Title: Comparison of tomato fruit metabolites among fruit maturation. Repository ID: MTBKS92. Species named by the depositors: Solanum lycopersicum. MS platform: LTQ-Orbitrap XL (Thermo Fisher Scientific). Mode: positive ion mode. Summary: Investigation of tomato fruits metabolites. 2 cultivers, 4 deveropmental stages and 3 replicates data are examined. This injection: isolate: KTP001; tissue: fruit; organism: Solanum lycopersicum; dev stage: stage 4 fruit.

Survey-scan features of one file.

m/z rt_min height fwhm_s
273.170 9.64 4.5e4 43
323.113 9.64 4.2e4 10
179.070 9.66 1.3e5 18
359.134 9.66 9.3e4 15
289.165 9.66 8.7e4 13
276.181 9.66 6.8e4 16
137.060 9.66 4.7e4 17
404.191 9.66 4.6e4 15
244.118 9.72 6.2e4 27
379.136 9.72 5.8e4 9
327.107 9.75 3.1e5 14
147.044 9.75 1.5e5 14
319.151 9.75 1.0e5 14
344.134 9.75 1.0e5 17
258.170 9.75 6.4e4 16
281.102 9.75 4.2e4 11
349.089 9.75 4.1e4 14
195.065 9.78 1.4e5 16
177.055 9.78 7.2e4 18
332.170 9.81 2.3e5 14
315.144 9.81 5.4e4 12
218.102 9.81 4.9e4 18
578.164 9.81 4.4e4 16
261.112 9.81 4.0e4 14
153.127 9.84 6.6e4 24
219.102 9.84 5.1e4 12
374.145 9.87 4.6e4 14
408.180 9.90 6.6e4 23
163.039 9.93 4.7e5 12
441.144 9.99 3.2e5 16
172.153 9.99 4.7e4 42
188.071 10.02 7.5e4 14
131.086 10.02 7.4e4 17
578.230 10.02 4.1e4 20
406.207 10.04 4.8e5 15
164.042 10.04 6.4e4 14
217.097 10.04 6.1e4 15
191.107 10.04 5.2e4 14
578.078 10.07 4.3e4 12
434.238 10.10 4.5e4 17
327.099 10.10 4.1e4 17
984.356 10.13 7.0e4 12
340.160 10.16 9.4e4 15
199.318 10.16 7.4e4 36
181.050 10.16 4.1e4 18
536.197 10.18 5.7e4 18
582.239 10.21 3.4e5 13
549.254 10.24 9.4e4 15
822.303 10.24 4.0e4 11
295.102 10.26 2.5e5 15
387.201 10.26 5.1e4 15
325.113 10.29 2.1e5 15
457.155 10.29 1.5e5 16
372.129 10.29 5.4e4 16
626.266 10.31 3.1e5 13
146.081 10.31 1.8e5 524
178.090 10.31 1.0e5 13
231.113 10.31 9.8e4 15
430.228 10.31 8.2e4 10
251.149 10.31 5.7e4 11
185.117 10.31 4.9e4 15
321.154 10.34 1.2e5 10
141.091 10.34 1.1e5 22
524.234 10.34 5.9e4 10
447.186 10.34 5.2e4 11
285.133 10.34 5.2e4 15
457.182 10.34 5.0e4 13
334.140 10.37 1.7e5 15
159.102 10.37 9.3e4 17
338.181 10.37 8.0e4 13
370.171 10.40 9.0e4 19
578.092 10.40 4.5e4 33
438.233 10.43 3.1e5 17
276.181 10.43 2.1e5 14
335.134 10.43 1.2e5 20
199.319 10.43 7.2e4 23
327.091 10.43 6.0e4 18
177.112 10.43 5.4e4 20
577.971 10.43 4.8e4 18
577.987 10.43 4.2e4 12
282.097 10.46 1.0e5 19
353.144 10.46 8.0e4 20
578.007 10.46 4.2e4 37
578.042 10.46 4.0e4 10
578.119 10.49 5.1e4 19
321.192 10.49 4.1e4 12
283.118 10.54 1.1e5 14
275.142 10.54 5.3e4 14
209.117 10.57 2.3e5 12
406.207 10.57 1.1e5 14
337.149 10.57 4.7e4 16
578.157 10.57 4.5e4 46
175.097 10.60 2.9e5 12
157.086 10.60 1.5e5 16
127.039 10.63 2.9e5 56
199.321 10.63 6.4e4 11
522.218 10.63 6.0e4 16
577.984 10.63 4.1e4 11
199.323 10.66 6.7e4 7
251.149 10.66 6.6e4 12
